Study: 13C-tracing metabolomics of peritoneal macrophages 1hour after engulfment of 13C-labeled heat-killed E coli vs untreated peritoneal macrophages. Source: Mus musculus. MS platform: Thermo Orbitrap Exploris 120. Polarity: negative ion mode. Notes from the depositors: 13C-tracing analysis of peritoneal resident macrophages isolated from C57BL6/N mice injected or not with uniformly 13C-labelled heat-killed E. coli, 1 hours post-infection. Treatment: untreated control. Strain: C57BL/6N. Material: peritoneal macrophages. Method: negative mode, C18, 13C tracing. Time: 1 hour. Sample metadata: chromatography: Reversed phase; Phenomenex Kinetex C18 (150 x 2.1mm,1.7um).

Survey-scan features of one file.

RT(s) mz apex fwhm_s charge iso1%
40 710.831 2.5e5 3 - -
40 413.003 2.1e5 2 - -
40 157.012 2.0e5 2 - -
40 478.975 1.9e5 3 - -
40 457.872 1.7e5 4 - -
40 662.909 1.7e5 3 - -
40 364.961 1.6e5 4 - -
40 856.730 1.6e5 4 - -
40 614.929 1.5e5 2 - -
40 396.903 1.5e5 4 - -
40 526.897 1.5e5 4 - -
40 800.764 1.5e5 4 - -
40 342.940 1.4e5 3 - -
40 661.785 1.3e5 3 - -
40 456.892 1.3e5 3 - -
40 692.782 1.2e5 3 - -
40 519.908 1.2e5 2 - -
40 448.904 1.2e5 4 - -
40 744.854 1.2e5 3 - -
40 816.794 1.1e5 3 - -
40 176.984 1.1e5 6 - -
40 792.834 1.1e5 2 - -
40 260.995 1.1e5 1 - -
40 575.817 1.0e5 4 - -
40 641.817 9.9e4 2 - -
40 490.936 9.7e4 3 - -
40 654.921 9.3e4 3 - -
40 218.950 9.0e4 4 - -
40 538.895 8.5e4 2 - -
40 630.960 7.2e4 1 - -
40 680.958 7.2e4 1 - -
40 394.954 7.1e4 1 - -
40 714.767 6.9e4 1 - -
41 427.019 7.6e5 2 1 12
41 564.874 7.6e5 4 1 15
41 516.952 7.5e5 4 1 14
41 142.996 7.3e5 4 - -
41 492.991 6.9e5 2 1 17
41 331.000 5.9e5 3 - -
41 426.961 5.5e5 3 - -
41 466.954 4.6e5 4 - -
41 546.825 4.5e5 4 - -
41 574.994 3.4e5 2 - -
41 572.918 3.4e5 3 - -
41 278.987 3.2e5 3 - -
41 686.870 3.1e5 2 - -
41 718.761 2.9e5 4 - -
41 548.957 2.7e5 2 - -
41 620.841 2.7e5 5 - -
41 508.964 2.7e5 2 - -
41 442.993 2.7e5 2 - -
41 644.802 2.6e5 4 1 23
41 373.011 2.6e5 2 - -
41 598.955 2.6e5 3 - -
41 502.936 2.6e5 3 - -
41 320.997 2.4e5 4 - -
41 469.029 2.2e5 2 - -
41 115.001 2.2e5 3 - -
41 367.882 2.0e5 4 - -
41 509.022 2.0e5 2 - -
41 702.844 1.9e5 3 - -
41 260.937 1.9e5 5 - -
41 230.948 1.9e5 5 - -
41 311.938 1.7e5 5 - -
41 548.900 1.7e5 4 - -
41 542.929 1.7e5 3 - -
41 484.887 1.6e5 5 - -
41 590.968 1.5e5 2 - -
41 478.906 1.5e5 4 - -
41 476.899 1.4e5 5 - -
41 449.885 1.4e5 3 - -
41 347.886 1.4e5 5 - -
41 906.728 1.4e5 3 - -
41 768.815 1.4e5 4 - -
41 930.689 1.3e5 4 - -
41 284.898 1.3e5 5 - -
41 366.901 1.2e5 3 - -
41 542.871 1.2e5 5 - -
41 417.909 1.2e5 2 - -
41 706.780 1.2e5 3 - -
41 429.889 1.1e5 4 - -
41 681.781 1.1e5 3 - -
41 632.862 1.1e5 2 - -
41 377.910 1.0e5 5 - -
41 346.974 1.0e5 2 - -
41 560.978 1.0e5 2 - -
41 560.881 9.7e4 2 - -
41 145.098 9.3e4 3 - -
41 300.953 9.3e4 4 - -
41 543.869 9.0e4 3 - -
41 784.846 8.9e4 2 - -
41 808.807 8.8e4 1 - -
41 580.876 8.3e4 2 - -
41 552.893 6.9e4 3 - -
41 880.690 6.8e4 3 - -
41 164.978 6.0e5 6 - -
41 612.796 5.9e5 4 - -
41 450.923 5.7e5 5 1 10
41 360.990 5.2e5 2 - -
41 604.809 4.6e5 5 - -
41 628.771 4.0e5 4 - -
41 538.838 3.9e5 5 - -
41 532.926 3.7e5 4 - -
41 408.855 3.3e5 5 - -
41 734.735 3.2e5 5 - -
41 312.914 3.2e5 6 - -
41 710.774 3.1e5 4 - -
41 686.813 3.0e5 4 - -
41 620.783 3.0e5 2 - -
41 750.766 3.0e5 4 1 36
41 562.799 2.9e5 5 - -
41 840.699 2.8e5 5 - -
41 138.999 2.5e5 6 - -
41 816.738 2.2e5 4 - -
41 774.727 2.0e5 4 - -
41 206.929 1.8e5 5 - -
41 572.861 1.8e5 5 - -
41 638.890 1.7e5 4 - -
41 375.869 1.7e5 4 - -
41 403.000 1.7e5 2 - -
41 318.979 1.6e5 3 - -
41 726.748 1.6e5 4 - -
41 160.038 1.5e5 39 - -
41 922.701 1.5e5 3 - -
41 264.953 1.3e5 5 - -
41 584.939 1.2e5 3 - -
41 202.953 1.2e5 4 - -
41 437.876 1.1e5 4 - -
41 478.877 1.1e5 3 - -
41 704.919 1.1e5 3 - -
41 678.882 1.0e5 3 - -
41 636.814 1.0e5 4 - -
41 628.799 9.4e4 4 - -
41 714.796 9.2e4 2 - -
41 578.773 8.8e4 4 - -
41 541.917 8.1e4 4 - -
41 494.949 7.8e4 4 - -
41 384.951 7.6e5 5 - -
41 490.915 5.5e5 5 - -
41 396.972 3.8e5 3 - -
41 287.977 3.3e5 5 1 28
41 378.922 3.1e5 4 - -
41 248.939 3.1e5 4 - -
41 662.851 2.3e5 5 - -
41 726.805 2.1e5 3 - -
41 354.904 2.1e5 5 - -
41 792.777 2.1e5 3 - -
41 369.980 2.0e5 5 - -
41 330.943 1.9e5 5 - -
41 411.991 1.9e5 3 - -
41 898.741 1.8e5 3 - -
41 808.751 1.7e5 4 - -
41 370.935 1.7e5 4 - -
41 436.907 1.7e5 5 - -
41 539.875 1.4e5 5 - -
41 94.981 1.4e5 18 - -
41 400.925 1.2e5 5 - -
41 452.938 1.2e5 3 - -
41 547.862 1.2e5 3 - -
41 572.890 1.2e5 3 - -
41 588.892 1.1e5 3 - -
41 206.975 1.1e5 6 - -
41 832.769 1.0e5 4 - -
41 97.041 1.0e5 11 - -
41 370.918 7.5e4 5 - -
41 500.919 6.7e4 2 - -
41 580.848 4.8e5 5 - -
41 338.930 3.8e5 5 - -
41 196.983 3.0e5 5 - -
41 596.879 2.7e5 4 - -
41 596.822 2.2e5 5 - -
41 353.949 2.1e5 5 - -
41 668.763 1.9e5 4 - -
41 531.860 1.7e5 1 - -
41 142.975 1.6e5 4 - -
41 412.946 1.6e5 3 - -
41 362.891 1.5e5 4 - -
41 173.104 1.5e5 5 - -
41 660.776 1.3e5 2 - -
41 402.884 1.3e5 4 - -
41 451.983 1.3e5 3 - -
41 644.744 1.2e5 4 - -
41 551.856 1.2e5 3 - -
41 527.894 1.1e5 3 - -
41 669.800 1.1e5 4 - -
41 114.025 9.3e4 4 - -
41 559.843 9.2e4 2 - -
41 234.960 9.1e4 3 - -
41 566.833 9.0e4 2 - -
41 409.915 7.4e4 4 - -
41 508.848 7.0e4 3 - -
42 432.873 6.0e5 5 - -
42 514.876 5.8e5 5 - -
42 416.842 4.0e5 5 - -
42 120.032 3.1e5 9 - -
42 522.806 2.7e5 5 - -
42 456.834 2.5e5 5 - -
42 490.858 1.8e5 5 - -
42 184.968 1.7e5 6 - -
42 856.673 1.6e5 4 - -
42 554.812 1.4e5 5 - -
42 673.766 1.4e5 2 - -
42 158.970 1.3e5 5 - -
42 460.868 1.1e5 5 - -
42 946.663 1.0e5 5 - -
42 649.805 1.0e5 3 - -
42 310.878 4.8e5 5 - -
42 556.887 4.2e5 5 - -
42 206.950 2.9e5 6 - -
42 288.932 2.2e5 5 - -
42 424.886 2.0e5 4 - -
42 766.740 2.0e5 3 - -
42 702.786 1.8e5 4 - -
42 147.959 1.8e5 18 - -
42 271.946 1.7e5 6 - -
42 750.709 1.3e5 5 - -
42 832.711 1.3e5 5 - -
42 312.893 1.1e5 4 - -
42 500.861 9.9e4 5 - -
42 718.818 8.7e4 2 - -
42 360.932 8.5e4 4 - -
42 147.019 8.3e4 11 - -
42 263.959 8.1e4 5 - -
42 442.935 7.2e4 4 - -
42 491.918 7.1e4 2 - -
42 408.912 8.4e5 5 - -
42 474.884 6.5e5 5 - -
42 114.980 3.0e5 5 - -
42 256.927 2.5e5 6 - -
42 448.847 1.8e5 4 - -
42 514.819 1.7e5 5 - -
42 318.922 1.5e5 5 - -
42 394.896 1.4e5 5 - -
42 506.889 1.3e5 5 - -
42 432.816 1.2e5 3 - -
42 288.915 1.1e5 5 - -
42 784.789 1.1e5 2 - -
42 238.994 1.0e5 3 - -
42 518.910 9.7e4 4 - -
42 452.902 7.5e4 2 - -
42 287.920 7.5e4 3 - -
43 272.901 1.5e5 5 - -
43 366.844 1.0e5 4 - -
43 246.904 7.9e4 3 - -
43 290.945 9.3e4 5 - -
43 204.913 6.7e5 5 - -
43 122.968 4.2e5 6 - -
43 384.893 1.7e5 5 - -
43 80.917 7.2e5 8 - -
43 178.934 5.7e5 5 - -
43 342.883 2.1e5 5 - -
43 530.850 1.6e5 5 - -
43 260.880 1.5e5 5 - -
43 160.949 1.1e5 5 - -
44 244.906 7.9e5 6 - -
44 392.881 7.6e5 5 - -
44 498.845 4.8e5 5 - -
44 350.870 4.4e5 6 - -
44 236.919 1.2e5 5 - -
44 158.989 1.0e5 5 - -
44 278.929 9.7e4 4 - -
44 316.979 8.9e4 2 - -
44 498.873 7.1e4 2 - -
44 466.896 1.7e5 5 - -
44 192.950 1.3e5 6 - -
44 99.008 8.7e4 1 - -
44 612.853 8.5e4 4 - -
44 538.780 7.7e4 3 - -
44 180.932 7.5e4 2 - -
44 220.914 6.7e4 2 - -
44 198.963 3.1e5 5 - -
44 180.952 2.6e5 6 - -
44 302.890 2.3e5 4 - -
44 220.887 1.9e5 4 - -
44 317.977 1.3e5 6 - -
44 166.957 1.2e5 6 - -
44 168.973 8.8e4 6 - -
44 72.970 1.4e5 5 - -
44 138.942 1.4e5 1 - -
45 120.032 2.5e5 3 - -
45 96.970 7.4e5 2 - -
45 195.906 2.0e5 5 - -
45 192.911 8.5e4 4 - -
45 134.895 2.3e5 11 - -
45 193.963 1.7e5 2 - -
46 174.992 1.6e5 2 - -
47 117.929 2.5e5 9 - -
48 120.032 2.3e5 2 - -
48 201.026 7.5e5 2 - -
49 83.025 3.1e5 2 1 4
49 97.041 9.3e4 6 - -
50 96.970 6.2e5 2 - -
50 132.982 1.8e5 2 - -
50 99.006 3.5e5 1 - -
50 201.026 8.3e5 1 1 6
50 193.963 2.1e5 5 - -
50 159.015 2.3e5 7 1 5
51 201.026 7.8e5 2 1 7
51 187.010 1.6e5 9 - -
51 194.906 5.3e5 5 - -
51 120.032 2.4e5 2 - -
52 96.970 5.8e5 4 - -
53 132.982 3.2e5 6 - -
53 193.963 2.0e5 2 - -
54 90.971 1.4e5 3 - -
54 117.929 2.5e5 5 - -
54 120.032 2.5e5 3 - -
55 117.929 2.4e5 2 - -
56 193.963 2.2e5 2 - -
56 134.895 2.0e5 1 - -
56 173.046 1.7e5 7 - -
56 90.971 1.3e5 6 - -
56 118.927 7.4e4 36 - -
58 117.929 2.5e5 3 - -
58 83.025 4.0e5 9 - -
59 98.025 1.4e5 15 - -
59 193.963 2.3e5 5 - -
60 117.929 2.3e5 2 - -
60 109.041 6.7e4 2 - -
60 173.046 1.6e5 12 - -
61 98.025 1.7e5 2 - -
61 245.103 1.0e5 2 - -
61 114.934 1.2e5 33 - -
61 256.996 1.1e5 13 - -
61 201.026 7.5e5 4 - -
61 177.968 4.2e5 1 - -
61 248.961 1.3e5 2 - -
61 220.996 1.3e5 2 - -
61 206.950 1.3e5 2 - -
61 290.971 1.1e5 2 - -
61 132.944 1.1e5 3 - -
61 332.982 9.3e4 2 - -
61 222.956 9.1e4 10 - -
61 176.950 8.6e4 2 - -
61 214.985 7.7e4 13 - -
61 368.927 7.5e4 2 - -
61 164.939 7.5e4 1 - -
62 126.965 7.9e5 4 - -
62 192.965 6.1e5 3 1 5
62 83.025 5.0e5 4 - -
62 90.971 3.4e5 2 - -
62 160.977 3.1e5 2 - -
62 238.969 3.0e5 3 1 8
62 117.929 2.7e5 2 - -
62 120.032 2.4e5 6 - -
62 266.933 1.6e5 2 - -
62 224.923 1.5e5 2 - -
62 231.978 1.4e5 2 1 27
62 147.959 1.3e5 29 - -
62 90.934 1.3e5 4 - -
62 267.931 1.3e5 2 - -
62 392.965 1.2e5 2 - -
62 308.944 1.2e5 2 - -
62 225.921 1.2e5 2 - -
62 393.963 1.2e5 2 - -
62 309.942 1.1e5 2 - -
62 374.992 1.1e5 1 - -
62 350.954 1.0e5 2 - -
62 176.970 9.9e4 3 - -
62 327.915 8.0e4 2 - -
62 91.931 7.3e4 4 - -
62 176.934 7.2e4 4 - -
62 193.963 7.0e5 5 1 5
62 78.919 6.0e5 20 - -
62 221.958 3.0e5 44 - -
62 220.960 2.3e5 3 - -
62 165.019 2.0e5 1 - -
62 68.014 1.9e5 17 - -
62 93.021 1.4e5 14 - -
62 369.925 1.1e5 3 - -
62 370.923 1.0e5 2 - -
62 351.952 8.8e4 2 - -
62 299.006 8.6e4 2 - -
62 285.904 7.7e4 2 - -
62 191.984 7.0e4 3 - -
62 328.912 6.8e4 3 - -
62 232.976 6.8e4 4 - -
62 129.056 6.2e5 1 1 7
62 151.953 1.9e5 4 - -
62 143.916 1.8e5 4 - -
63 120.032 2.4e5 1 - -
63 159.066 1.6e5 1 - -
63 98.025 1.8e5 4 - -
63 194.049 9.6e4 25 - -
63 85.029 3.4e5 1 - -
64 117.929 2.4e5 3 - -
64 129.056 2.2e5 2 - -
64 109.041 7.8e4 5 - -
64 126.965 7.1e5 2 - -
65 194.906 2.7e5 2 - -
65 127.040 1.6e5 2 - -
65 83.050 7.5e4 1 - -
65 121.030 6.7e4 2 - -
66 216.854 8.3e4 28 - -
66 98.025 1.6e5 2 - -
66 120.032 2.4e5 4 - -
67 121.029 7.4e4 1 - -
67 126.965 7.3e5 2 - -
67 83.025 5.4e5 5 - -
67 87.045 1.9e5 4 - -
